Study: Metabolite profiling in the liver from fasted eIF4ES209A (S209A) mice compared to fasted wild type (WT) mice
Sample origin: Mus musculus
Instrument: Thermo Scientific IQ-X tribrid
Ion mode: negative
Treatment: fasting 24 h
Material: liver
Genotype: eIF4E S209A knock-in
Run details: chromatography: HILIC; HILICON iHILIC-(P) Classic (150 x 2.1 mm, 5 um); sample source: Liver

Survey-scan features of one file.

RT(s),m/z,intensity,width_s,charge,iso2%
515,148.531,1.8e5,8,-,-
516,405.074,3.0e5,6,1,3
518,179.056,5.5e5,9,1,-
518,234.062,4.6e5,8,1,-
519,78.959,2.1e6,6,1,-
521,96.970,1.0e7,12,1,1
521,347.040,6.8e5,9,1,2
521,140.012,6.1e5,11,1,1
521,495.101,3.2e5,8,2,-
521,445.017,2.8e5,8,1,3
521,237.989,2.5e5,8,1,2
522,194.946,7.2e6,9,1,2
522,176.936,4.4e6,9,1,1
522,426.022,2.9e6,9,1,3
522,292.924,9.1e5,9,1,2
522,523.999,1.9e5,8,1,4
524,96.970,1.3e7,6,1,1
524,78.959,4.3e6,9,1,-
524,330.575,8.0e5,8,2,-
524,662.157,6.7e5,9,1,10
524,177.040,3.7e5,9,1,2
524,333.059,2.2e5,9,1,2
533,133.014,8.6e6,11,1,1
533,115.004,1.8e6,9,1,1
535,96.970,4.6e6,16,-,-
535,78.959,1.7e6,8,-,-
535,349.022,2.4e5,6,1,-
535,71.014,2.1e5,5,1,-
535,196.895,1.8e5,14,-,-
536,135.030,2.8e6,9,1,-
536,207.015,8.3e5,17,1,2
536,423.023,5.8e5,9,1,4
538,259.022,2.4e5,9,1,-
540,195.992,7.0e5,9,1,4
540,124.007,4.6e5,9,1,4
540,152.002,2.9e5,9,1,5
541,78.959,7.9e5,9,-,-
541,152.986,7.0e5,9,1,4
543,135.030,2.5e6,17,-,-
543,445.053,1.0e6,9,1,3
546,629.135,4.2e5,8,1,6
549,289.033,7.8e5,8,1,2
549,253.086,1.9e5,9,1,5
549,88.040,1.8e5,148,-,-
554,565.047,2.9e6,11,1,5
554,282.020,3.1e5,9,2,-
554,668.147,2.7e5,8,1,6
558,89.024,3.8e5,113,-,-
561,89.024,2.9e5,11,-,-
563,362.051,3.5e6,9,1,2
563,135.030,1.2e6,14,-,-
563,209.030,2.2e5,9,1,-
563,180.522,1.9e5,8,-,-
564,725.109,1.9e5,8,1,6
564,350.092,1.8e5,9,1,4
566,96.970,1.1e6,13,-,-
566,268.050,2.1e5,9,1,5
568,168.981,1.4e6,9,1,4
569,402.995,3.5e5,9,1,2
571,259.022,2.2e5,9,-,-
574,96.970,9.2e5,8,-,-
574,78.959,3.7e5,8,-,-
575,505.988,8.2e5,9,1,3
575,527.958,2.7e5,9,1,17
575,309.087,2.4e5,9,1,4
575,263.475,2.2e5,9,2,-
579,426.022,1.8e5,13,1,2
580,146.046,6.7e5,8,1,-
580,128.035,4.3e5,288,-,-
580,190.036,3.2e5,8,1,-
583,742.068,1.3e6,8,1,7
583,96.970,7.9e5,14,-,-
583,184.986,4.2e5,9,1,1
583,309.507,3.1e5,8,2,-
585,259.023,3.3e5,8,1,2
586,88.988,9.7e5,9,1,1
586,138.971,4.0e5,9,1,5
588,351.057,1.7e6,8,1,3
588,325.520,8.1e5,9,1,-
588,652.046,7.8e5,9,1,5
588,121.041,3.5e5,170,1,-
593,96.960,5.3e6,6,1,5
593,665.069,2.3e5,9,1,-
594,194.927,3.3e6,8,-,-
594,196.923,3.0e5,6,-,-
596,96.960,4.5e6,6,1,6
597,709.112,3.4e5,8,1,16
599,290.088,2.8e5,8,1,-
600,611.144,6.6e6,9,1,11
600,305.069,4.0e6,8,2,-
600,306.067,3.3e5,8,2,-
600,173.009,2.6e5,11,1,-
605,78.959,4.4e5,11,-,-
605,166.975,3.5e5,8,1,-
607,96.970,5.1e5,152,-,-
613,191.020,7.0e6,13,1,1
613,535.084,1.6e6,10,2,-
613,111.009,1.1e6,13,1,-
613,356.387,3.4e5,10,3,-
619,442.017,2.0e5,11,1,2
621,604.070,1.9e5,9,1,5
624,91.022,3.6e5,8,-,-
629,205.035,2.0e6,10,1,1
634,304.061,2.2e5,10,-,-
635,235.046,2.1e5,8,1,-
649,253.039,2.1e5,10,1,4
649,422.087,2.0e5,10,1,3
659,165.019,2.7e5,169,-,-
661,89.024,3.1e5,25,-,-
667,131.082,3.5e5,11,1,-
672,116.928,2.7e5,62,-,-
684,89.024,3.1e5,25,-,-
705,89.024,3.0e5,16,-,-
714,89.024,2.9e5,6,-,-
721,145.098,3.1e6,11,1,-
735,91.022,4.7e5,117,-,-
749,89.024,3.0e5,28,-,-
755,91.022,4.8e5,25,-,-
765,238.891,3.4e6,9,1,2
765,118.942,3.8e5,11,1,-
782,89.024,2.9e5,13,-,-
785,89.024,2.9e5,9,-,-
785,93.001,1.9e5,8,-,-
795,91.022,4.9e5,38,1,-
798,91.022,4.7e5,6,-,-
798,89.024,2.9e5,14,-,-
798,93.001,2.0e5,33,-,-
801,89.024,2.7e5,6,-,-
806,91.022,4.9e5,16,-,-
807,100.986,3.4e5,9,-,-
809,116.959,1.9e5,14,-,-
814,224.165,3.4e5,24,1,-
814,72.970,2.0e5,5,-,-
817,160.949,1.2e6,6,-,-
817,154.915,6.1e5,6,1,-
817,72.970,5.8e5,19,-,-
817,95.986,1.9e5,24,-,-
818,116.959,3.7e6,24,1,8
822,236.861,1.2e6,14,1,21
822,198.905,9.2e5,16,1,15
822,154.915,6.7e5,13,1,14
822,358.799,3.5e5,13,1,28
822,292.828,2.2e5,13,1,25
823,220.887,2.2e6,16,1,14
823,138.941,1.5e6,19,1,7
823,160.949,1.4e6,16,1,7
823,182.931,1.1e6,19,1,7
823,260.880,9.3e5,13,1,14
823,276.854,7.9e5,14,1,19
823,342.825,5.0e5,14,1,21
823,398.792,2.6e5,13,1,29
823,464.764,2.0e5,13,1,29
825,204.913,1.3e6,14,1,7
825,244.906,4.8e5,14,1,7
825,326.852,3.9e5,13,1,13
825,178.934,2.9e5,14,-,-
825,382.818,2.6e5,13,1,21
826,122.968,4.3e5,11,1,-
826,162.960,2.2e5,14,-,-
826,188.939,1.7e5,14,-,-
828,166.957,2.7e5,16,1,-
828,144.975,2.4e5,24,1,-
831,100.986,1.2e6,26,1,1
841,224.165,3.6e5,248,-,-
866,91.022,5.3e5,57,-,-
867,89.024,2.6e5,13,-,-
877,93.001,2.0e5,8,-,-
880,89.024,2.6e5,16,-,-
885,89.024,2.5e5,6,-,-
907,91.022,5.6e5,25,-,-
907,93.001,2.3e5,6,-,-
913,89.024,2.7e5,16,-,-
913,93.001,2.3e5,16,-,-
915,128.035,2.1e5,115,-,-
922,134.047,2.6e5,252,1,-
926,91.022,5.4e5,6,-,-
927,89.024,2.7e5,22,-,-
946,128.035,1.9e5,16,-,-
948,89.024,2.6e5,17,-,-
965,89.024,2.6e5,6,-,-
965,93.001,2.4e5,6,-,-
976,89.024,2.7e5,20,-,-
984,91.022,5.6e5,6,-,-
991,93.001,2.4e5,25,-,-
998,89.024,2.6e5,19,1,12
1010,91.022,5.9e5,28,-,-
1018,116.928,2.3e5,234,-,-
1024,93.001,2.4e5,9,-,-
1028,93.001,2.5e5,35,-,-
1031,89.024,2.6e5,41,-,-
1040,91.022,6.0e5,6,-,-
1050,91.022,5.7e5,6,-,-
1050,89.024,2.6e5,25,-,-
1060,93.001,2.5e5,25,-,-
1068,91.022,5.7e5,6,-,-
1070,93.001,2.4e5,6,-,-
